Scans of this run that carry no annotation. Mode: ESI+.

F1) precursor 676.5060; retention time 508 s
vs (>60%): m/z 535.4722
s (25-60%): m/z 536.4770
m (5-25%): m/z 537.4835,237.2249,299.2627,268.2663,280.2694
w (<5%): m/z 311.2632,219.2184,238.2293

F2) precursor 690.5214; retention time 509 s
vs (>60%): m/z 549.4872
s (25-60%): m/z 547.4722,550.4894,551.5029
m (5-25%): m/z 237.2254,548.4764,135.1205,299.2641,552.5043,268.2654

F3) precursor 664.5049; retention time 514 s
vs (>60%): m/z 523.4731
s (25-60%): m/z 524.4753,521.4573
m (5-25%): m/z 268.2660,299.2620,522.4582,525.4811
w (<5%): m/z 109.1069,207.2140,269.2700

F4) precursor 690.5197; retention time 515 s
vs (>60%): m/z 549.4872
s (25-60%): m/z 547.4706,550.4910
m (5-25%): m/z 551.4990,548.4748,237.2269,251.2375,311.2622,552.5099,521.4559

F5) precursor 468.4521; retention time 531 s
vs (>60%): m/z 368.3532
s (25-60%): m/z 311.2977
m (5-25%): m/z 369.3571,312.3032,328.3237,102.0952
w (<5%): m/z 329.3263

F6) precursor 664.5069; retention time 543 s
vs (>60%): m/z 523.4744
s (25-60%): m/z 524.4765
m (5-25%): m/z 521.4590,299.2622,268.2687,522.4613,525.4791
w (<5%): m/z 207.2150,109.1054,225.2237

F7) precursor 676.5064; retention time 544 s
vs (>60%): m/z 535.4730
s (25-60%): m/z 536.4762
m (5-25%): m/z 537.4838,237.2256,299.2610,268.2679,280.2682,538.4915,311.2611
w (<5%): m/z 109.1056

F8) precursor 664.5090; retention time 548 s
vs (>60%): m/z 523.4723
s (25-60%): m/z 524.4733
m (5-25%): m/z 521.4568,299.2613,268.2670,522.4586,525.4761
w (<5%): m/z 225.2234,207.2153,109.1055

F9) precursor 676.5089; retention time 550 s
vs (>60%): m/z 535.4700
s (25-60%): m/z 536.4757
m (5-25%): m/z 537.4844,237.2259,299.2618,268.2680
w (<5%): m/z 280.2693,219.2132,311.2642,109.1067

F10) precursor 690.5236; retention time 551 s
vs (>60%): m/z 549.4858,547.4697
s (25-60%): m/z 548.4750,550.4893
m (5-25%): m/z 551.4975,237.2229,280.2667,311.2616,121.1057,219.2161

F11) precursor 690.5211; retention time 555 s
vs (>60%): m/z 549.4879,547.4718
s (25-60%): m/z 548.4743,550.4897
m (5-25%): m/z 237.2251,551.4995,280.2684,311.2614,219.2141,121.1075

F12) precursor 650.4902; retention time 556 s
vs (>60%): m/z 509.4567
s (25-60%): m/z 510.4592
m (5-25%): m/z 254.2498,268.2667,511.4588,299.2592,211.2052
w (<5%): m/z 507.4409,285.2470

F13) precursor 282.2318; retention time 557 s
vs (>60%): m/z 134.1014
s (25-60%): m/z 211.1392,210.1324
m (5-25%): m/z 135.1050,106.0704,212.1431

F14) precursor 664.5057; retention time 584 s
vs (>60%): m/z 523.4737
s (25-60%): m/z 524.4752
m (5-25%): m/z 268.2683,299.2611,521.4564,525.4782
w (<5%): m/z 207.2153,225.2244,522.4615,95.0903

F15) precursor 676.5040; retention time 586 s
vs (>60%): m/z 535.4717
s (25-60%): m/z 536.4760,537.4857
m (5-25%): m/z 237.2258,311.2591,268.2689,538.4874,299.2629,135.1208
w (<5%): m/z 280.2683

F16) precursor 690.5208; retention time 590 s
vs (>60%): m/z 549.4858,547.4695
s (25-60%): m/z 550.4874,548.4743
m (5-25%): m/z 237.2241,280.2674,551.4955,311.2594,219.2134,135.1228

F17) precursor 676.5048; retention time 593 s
vs (>60%): m/z 535.4730
s (25-60%): m/z 536.4781,537.4851
m (5-25%): m/z 237.2266,268.2685,538.4904,311.2614,299.2621,280.2671
w (<5%): m/z 109.1064

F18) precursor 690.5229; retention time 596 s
vs (>60%): m/z 549.4867,547.4698
s (25-60%): m/z 550.4888,548.4736
m (5-25%): m/z 237.2245,280.2660,551.4992,311.2605,219.2158,121.1074

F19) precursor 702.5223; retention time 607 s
vs (>60%): m/z 561.4881
s (25-60%): m/z 562.4924,563.5001
m (5-25%): m/z 184.0786,237.2265,280.2686,564.5062,325.2759,294.2816,311.2621

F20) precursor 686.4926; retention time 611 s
vs (>60%): m/z 547.4694
s (25-60%): m/z 549.4877,548.4755
m (5-25%): m/z 237.2236,280.2659,311.2617,219.2147,550.4879,135.1232
w (<5%): m/z 121.1077

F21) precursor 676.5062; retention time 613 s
vs (>60%): m/z 535.4719
s (25-60%): m/z 536.4767
m (5-25%): m/z 537.4836,237.2244,268.2681,299.2603,311.2611
w (<5%): m/z 280.2664,109.1060,538.4867

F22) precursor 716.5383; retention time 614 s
vs (>60%): m/z 575.5025
s (25-60%): m/z 576.5052,195.0064,184.0789
m (5-25%): m/z 523.4835,237.2242,109.1084,265.2545,577.5104,550.4927

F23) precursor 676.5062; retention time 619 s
vs (>60%): m/z 535.4724
s (25-60%): m/z 536.4767
m (5-25%): m/z 537.4834,237.2247,268.2684,299.2603,280.2679,311.2594
w (<5%): m/z 219.2139,109.1064

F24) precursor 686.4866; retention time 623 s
vs (>60%): m/z 547.4716,549.4881
m (5-25%): m/z 548.4737,237.2275,280.2681,311.2610,164.0139,523.4708,219.2157,550.4897

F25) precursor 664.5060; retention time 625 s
vs (>60%): m/z 523.4731
s (25-60%): m/z 524.4740
m (5-25%): m/z 299.2602,268.2670,521.4563,525.4782
w (<5%): m/z 225.2247,109.1058,207.2156,522.4593

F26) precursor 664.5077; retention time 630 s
vs (>60%): m/z 523.4750
s (25-60%): m/z 524.4774
m (5-25%): m/z 299.2629,268.2690,525.4815,521.4582,225.2256,207.2152
w (<5%): m/z 109.1062,522.4607

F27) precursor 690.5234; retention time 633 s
vs (>60%): m/z 549.4868
s (25-60%): m/z 550.4894,547.4711
m (5-25%): m/z 548.4747,551.4955,237.2234,280.2668,251.2392,268.2679,311.2628

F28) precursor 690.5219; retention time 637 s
vs (>60%): m/z 549.4866
s (25-60%): m/z 550.4887,547.4691
m (5-25%): m/z 548.4751,551.4960,237.2236,280.2669,311.2576,294.2830,251.2411

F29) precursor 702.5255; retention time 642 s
vs (>60%): m/z 561.4849
s (25-60%): m/z 562.4894,563.4997
m (5-25%): m/z 299.0650,355.0713,285.0117,359.0295,225.0494,251.2403,300.0648

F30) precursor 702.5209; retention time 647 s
vs (>60%): m/z 561.4890
s (25-60%): m/z 562.4904,563.5007
m (5-25%): m/z 355.0709,237.2252,311.2599,564.5015,251.2415,219.2149,325.2767

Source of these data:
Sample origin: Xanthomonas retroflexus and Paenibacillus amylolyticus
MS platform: microTOF LC
Sample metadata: extract: pooled methanol, butanol and ethyl acetate; medium: 50% tryptic soy agar; time: 48 h; treatment: co-culture interaction zone
Project: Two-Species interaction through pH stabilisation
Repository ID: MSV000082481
